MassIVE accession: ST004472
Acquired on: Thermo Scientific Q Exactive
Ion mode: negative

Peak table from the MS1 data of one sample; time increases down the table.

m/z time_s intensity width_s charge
173.004 578 3.8e5 39 -
221.990 579 8.1e5 12 -
343.054 579 6.8e5 12 1
119.947 579 4.4e5 6 -
188.046 579 4.0e5 16 -
329.152 579 1.2e5 41 -
175.001 579 1.6e5 24 -
74.024 579 1.4e5 4 -
157.123 580 5.7e5 318 -
94.925 580 2.8e5 7 -
131.139 580 1.8e5 5 -
294.179 581 2.3e5 68 -
184.927 581 1.6e5 25 -
101.061 582 4.8e5 5 -
208.934 582 2.6e5 27 -
131.042 582 2.1e5 7 -
121.014 582 1.2e5 43 -
92.928 584 5.3e5 23 -
83.025 584 3.7e5 6 -
182.930 584 3.7e5 25 -
74.024 584 1.1e5 1 -
284.267 585 1.3e5 175 -
131.043 585 1.4e5 8 -
101.061 585 4.8e5 1 -
94.925 586 3.4e5 5 -
119.947 586 5.3e5 7 -
96.970 586 2.0e5 24 -
101.061 587 4.9e5 2 -
119.947 588 5.1e5 2 -
187.097 588 1.1e5 8 -
83.025 588 3.9e5 3 -
74.024 589 1.1e5 1 -
86.025 589 1.3e5 92 -
282.084 590 4.5e5 35 -
135.030 590 2.4e5 41 -
205.050 590 1.1e5 24 -
101.061 590 4.9e5 4 -
115.076 590 4.3e5 38 -
83.025 590 4.1e5 3 -
350.109 591 2.5e5 10 1
119.947 592 5.4e5 12 -
121.944 592 2.0e5 25 -
83.025 592 4.2e5 3 -
145.050 592 1.5e5 16 -
116.035 593 2.0e5 29 -
74.024 595 1.2e5 4 -
101.061 596 4.7e5 4 -
101.061 598 5.0e5 9 -
83.025 598 4.2e5 5 -
171.139 598 3.0e5 317 -
211.946 599 3.5e5 25 -
124.984 599 1.8e5 34 -
74.024 599 1.3e5 6 -
83.025 600 3.8e5 1 -
106.041 600 1.6e5 2 -
210.950 600 3.0e5 26 -
183.963 601 1.3e5 9 -
138.019 602 4.2e5 6 -
181.966 602 3.7e5 9 -
418.000 603 1.8e5 10 -
328.962 603 1.1e5 7 -
235.953 603 1.9e5 19 -
273.000 603 1.3e5 28 -
124.051 605 5.3e5 2 -
131.043 606 1.2e5 6 -
74.024 606 1.1e5 3 -
101.061 607 4.8e5 3 -
87.045 607 3.6e5 11 -
499.051 607 3.1e5 9 -
521.032 607 2.1e5 9 1
286.978 607 1.4e5 16 -
83.025 607 4.1e5 13 -
187.003 607 2.3e5 35 -
106.041 607 1.3e5 1 -
124.051 608 6.8e5 2 -
87.009 608 1.8e5 18 -
356.171 608 1.3e5 84 -
115.076 609 4.7e5 18 -
101.061 609 4.7e5 4 -
129.056 609 3.4e5 82 1
199.170 609 2.1e5 212 -
150.023 609 1.1e5 11 -
81.953 609 1.1e5 30 -
123.962 609 6.8e5 5 -
125.007 610 4.5e5 33 -
106.981 610 1.5e5 32 -
74.024 610 1.2e5 2 -
128.072 610 2.1e5 45 -
125.004 611 2.2e5 32 -
126.011 612 3.3e5 34 -
101.061 613 4.7e5 2 -
283.078 613 1.9e5 32 -
277.084 613 1.6e5 15 -
101.061 614 4.6e5 127 -
74.024 614 1.1e5 11 1
123.963 615 7.2e5 6 -
247.166 616 2.8e5 14 -
87.045 616 3.5e5 76 -
124.052 617 7.2e5 7 -
129.055 617 3.2e5 237 -
123.964 617 6.5e5 3 -
124.051 621 6.4e5 2 -
116.035 622 1.2e5 33 -
130.132 622 1.1e5 3 -
130.040 623 7.3e5 2 -
106.041 623 1.1e5 2 -
124.051 624 5.5e5 2 -
150.039 625 3.1e5 29 -
74.024 625 1.1e5 2 -
230.046 627 1.2e5 38 -
124.051 628 5.4e5 4 -
130.136 629 3.0e5 2 -
124.052 630 4.2e5 2 -
124.984 631 1.3e5 8 -
124.051 632 4.6e5 3 -
123.961 632 2.2e5 3 -
87.020 633 1.7e5 32 -
140.035 633 3.3e5 13 -
130.135 634 3.1e5 6 -
184.025 634 1.8e5 14 -
197.808 634 1.4e5 1 -
96.045 634 1.6e5 12 -
130.040 637 2.6e5 2 -
279.233 637 1.7e5 2 -
124.051 638 3.9e5 7 -
124.050 639 1.6e5 4 -
123.963 640 3.9e5 19 -
123.962 641 2.6e5 2 -
123.964 641 3.1e5 2 -
130.039 646 1.5e5 2 -
152.048 646 1.8e5 43 -
124.052 647 3.4e5 2 -
102.056 648 2.0e5 44 -
241.086 648 2.1e5 44 -
515.680 648 1.1e5 36 2
124.050 648 2.7e5 2 -
297.145 648 1.5e5 24 1
123.964 649 2.8e5 3 -
130.040 650 1.3e5 4 -
124.051 651 2.6e5 1 -
124.052 652 3.1e5 5 -
130.134 652 1.2e5 4 -
179.990 654 1.1e5 6 -
124.052 655 2.3e5 6 -
537.664 656 1.9e5 24 -
180.142 658 1.1e5 9 -
116.111 659 1.8e5 7 -
209.949 660 2.9e5 20 -
116.112 662 1.9e5 3 -
124.052 664 2.2e5 5 -
123.964 664 2.0e5 1 -
119.050 664 1.3e5 56 -
116.032 664 2.2e5 2 -
119.947 664 1.6e5 32 -
140.962 665 1.2e5 4 -
123.962 666 2.1e5 4 -
163.040 666 1.8e5 55 1
180.143 668 1.4e5 18 -
141.070 668 1.2e5 18 -
514.672 669 1.8e5 30 -
262.069 670 2.6e5 34 -
116.032 670 2.4e5 3 -
123.964 670 2.2e5 3 -
179.991 670 1.2e5 4 -
140.964 670 1.1e5 4 -
525.664 671 3.5e5 26 2
116.112 672 2.9e5 2 -
124.052 672 2.3e5 2 -
180.144 672 1.3e5 2 -
141.071 672 1.2e5 3 -
116.031 673 2.9e5 3 -
123.962 673 2.3e5 3 -
162.839 673 1.3e5 1 -
160.842 673 1.1e5 2 -
138.019 674 4.2e5 112 -
327.063 674 1.7e5 35 -
116.111 674 3.5e5 5 -
124.052 675 2.4e5 7 -
235.953 675 2.7e5 17 -
116.035 676 1.8e5 25 -
172.958 676 1.6e5 16 -
278.000 676 1.1e5 25 -
208.934 676 1.1e5 11 -
513.664 677 2.1e5 20 2
524.656 677 3.2e5 20 -
225.015 678 3.4e5 24 -
116.032 679 3.8e5 7 -
124.984 679 1.8e5 27 -
183.004 679 1.7e5 63 -
140.964 679 1.3e5 7 -
179.990 679 1.3e5 7 -
525.158 681 1.6e5 21 -
501.664 681 2.9e5 22 2
116.033 682 3.6e5 2 -
123.962 683 2.1e5 4 -
116.031 684 4.2e5 3 -
116.113 684 2.4e5 3 -
116.033 685 1.6e5 2 -
141.070 685 1.4e5 12 -
116.111 685 4.2e5 9 -
124.051 685 3.0e5 9 -
143.021 686 1.1e5 52 -
210.999 686 1.8e5 47 -
142.020 687 5.2e5 70 -
418.000 687 1.5e5 40 -
116.031 688 4.8e5 3 -
123.963 689 3.5e5 8 -
140.963 689 1.5e5 8 -
156.990 690 7.0e5 69 -
123.963 691 3.7e5 2 -
127.001 691 1.2e5 53 -
74.024 691 1.1e5 40 -
258.083 691 2.4e5 19 -
166.014 691 1.1e5 53 -
234.975 692 1.1e5 41 -
352.121 692 2.8e5 6 1
283.028 692 1.3e5 22 -
290.103 693 2.0e5 6 -
228.083 693 1.1e5 6 -
263.068 693 1.1e5 15 -
124.052 693 2.8e5 4 -
223.020 693 1.3e5 40 -
199.805 694 7.1e5 1 -
209.949 694 6.1e5 2 1
173.004 694 2.6e5 4 -
158.846 694 1.9e5 2 -
119.947 694 1.8e5 2 -
257.819 694 1.5e5 2 -
201.802 694 1.4e5 1 -
255.822 694 1.3e5 2 -
116.031 694 6.6e5 6 -
187.861 694 5.2e5 1 -
189.858 694 3.2e5 2 -
141.868 694 2.0e5 2 -
140.963 694 1.6e5 5 -
143.865 694 1.3e5 2 -
176.981 694 1.2e5 26 -
132.868 694 1.2e5 21 -
217.003 695 8.6e5 26 1
198.074 695 5.8e5 26 -
141.070 695 1.4e5 4 -
485.633 696 1.4e5 10 2
322.069 696 1.1e5 2 -
116.111 696 7.4e5 7 -
124.051 696 6.0e5 3 -
116.035 696 1.2e5 3 -
384.087 697 1.3e5 3 -
83.025 697 6.2e5 26 -
115.040 697 5.4e5 112 -
134.047 697 3.7e5 86 -
196.061 697 4.2e5 8 -
361.075 697 2.8e5 4 1
145.025 697 1.7e5 5 -
123.962 698 8.4e5 6 -
146.046 698 7.8e5 5 -
158.020 698 1.6e5 5 -
485.085 698 2.2e5 5 1
196.072 698 2.1e5 5 -
266.019 698 2.0e5 14 -
148.007 698 2.0e5 4 -
250.068 698 1.4e5 4 -
173.081 698 1.1e5 6 -
124.049 699 2.5e5 2 -
111.020 699 2.2e5 56 -
139.051 699 1.5e5 5 -
119.035 699 2.4e5 12 -
462.058 699 5.4e5 5 -
116.035 699 4.4e5 4 -
261.028 699 2.4e5 5 -
112.040 699 2.4e5 13 -
356.113 699 1.2e5 5 -
362.106 700 9.1e5 5 1
499.051 700 7.4e5 6 1
144.030 700 3.7e5 9 -
106.981 700 3.7e5 3 -
199.969 700 3.5e5 8 -
81.953 700 2.9e5 6 -
279.094 700 1.6e5 6 -
357.109 700 1.5e5 13 -
105.019 700 1.3e5 8 -
118.078 700 1.1e5 11 -
126.011 700 9.6e5 6 1
125.004 700 6.0e5 6 -
624.065 700 3.3e5 6 -
117.069 700 3.0e5 14 -
105.038 701 3.7e5 3 -
221.066 701 2.8e5 6 -
874.094 701 1.4e5 5 -
374.036 701 1.4e5 6 -
206.010 701 4.7e5 21 -
74.023 701 4.7e5 2 -
106.981 701 4.0e5 3 -
73.029 701 3.6e5 2 -
173.093 701 2.3e5 6 -
341.113 701 2.1e5 6 -
749.080 701 2.0e5 6 -
136.051 702 1.7e5 2 -
150.023 702 1.5e5 5 -
217.102 702 1.1e5 6 -
105.989 702 7.1e5 17 -
312.087 702 1.2e5 9 -
423.175 702 1.9e5 9 -
123.961 703 3.4e5 1 -
309.087 703 1.5e5 6 -
521.033 703 1.7e5 9 -
118.076 703 3.7e5 12 -
136.051 703 2.8e5 2 -
167.013 704 1.7e5 18 -
136.891 704 1.1e5 10 -
212.059 705 1.2e5 23 -
94.980 706 8.4e5 23 -
418.000 706 1.3e5 3 -
116.032 706 8.6e5 5 -
378.149 706 4.0e5 48 -
134.894 706 3.1e5 16 -
208.985 707 4.6e5 5 -
121.972 707 1.5e5 19 -
181.966 707 2.6e5 7 -
83.025 707 6.1e5 12 1
134.047 707 3.1e5 4 -
301.152 707 1.7e5 15 -
378.140 708 1.7e5 49 -
146.966 708 7.1e5 10 -
292.061 708 3.4e5 8 1
116.110 709 5.0e5 6 -
116.030 709 4.7e5 6 -
135.971 710 3.2e5 18 -
72.993 710 2.5e5 13 -
247.945 710 1.5e5 11 -
248.193 710 1.3e5 9 -
122.976 710 6.6e5 22 -
91.031 711 3.5e5 6 -
182.971 711 1.5e5 21 -
518.101 711 1.6e5 7 -
227.067 711 2.9e5 19 1
173.056 711 2.8e5 9 1
134.047 712 3.3e5 6 -
167.021 712 1.5e5 10 -
117.038 712 3.2e5 6 -
74.999 712 2.7e5 6 -
248.197 712 1.5e5 10 -
200.020 713 1.6e5 15 -
244.978 713 1.1e5 5 -
366.150 713 2.3e5 30 -
92.006 713 1.7e5 7 -
248.200 713 1.1e5 6 -
306.040 714 6.3e5 6 -
184.993 714 4.6e5 3 -
220.945 714 3.5e5 6 -
244.971 714 1.5e5 3 -
89.024 714 7.2e5 16 -
83.025 714 5.1e5 3 -
74.999 714 3.2e5 2 -
92.062 714 2.1e5 6 -
74.044 714 1.2e5 6 -
245.223 715 1.5e5 5 -
184.997 715 5.9e5 3 -
220.949 715 4.4e5 3 -
247.949 715 1.4e5 7 -
221.154 716 2.8e5 4 -
74.999 716 4.3e5 2 -
135.030 717 2.8e5 13 -
248.196 717 1.6e5 2 -
185.157 717 6.6e5 2 -
138.019 717 3.3e5 4 -
92.062 717 2.5e5 2 -
245.219 717 2.3e5 2 -
124.991 717 1.8e5 24 -
223.156 717 1.6e5 2 -
184.994 717 6.1e5 1 -
115.076 717 3.4e5 42 -
220.946 718 4.9e5 2 -
116.031 718 1.8e5 2 -
100.030 718 5.4e5 3 -
221.160 718 3.6e5 1 -
83.025 718 4.6e5 11 -
116.112 719 1.7e5 7 -
244.971 719 1.9e5 2 -
89.024 720 7.4e5 3 -
92.006 720 3.3e5 12 -
116.111 720 1.4e5 3 -
144.030 720 1.1e5 22 -
184.996 720 7.9e5 3 -
74.999 720 4.7e5 2 -
131.044 720 4.3e5 10 -
87.027 720 2.5e5 9 -
259.076 720 1.2e5 27 -
73.020 721 3.6e5 10 -
134.047 721 3.3e5 5 -
171.066 721 1.6e5 20 -
153.059 721 1.4e5 10 -
116.035 721 1.1e5 18 -
129.019 721 1.5e5 51 -
162.839 721 1.3e5 15 -
306.048 722 7.8e5 26 -
222.945 722 1.6e5 8 -
89.024 722 7.4e5 6 -
133.014 722 1.4e5 17 -
72.993 722 3.0e5 35 -
73.020 722 3.8e5 2 -
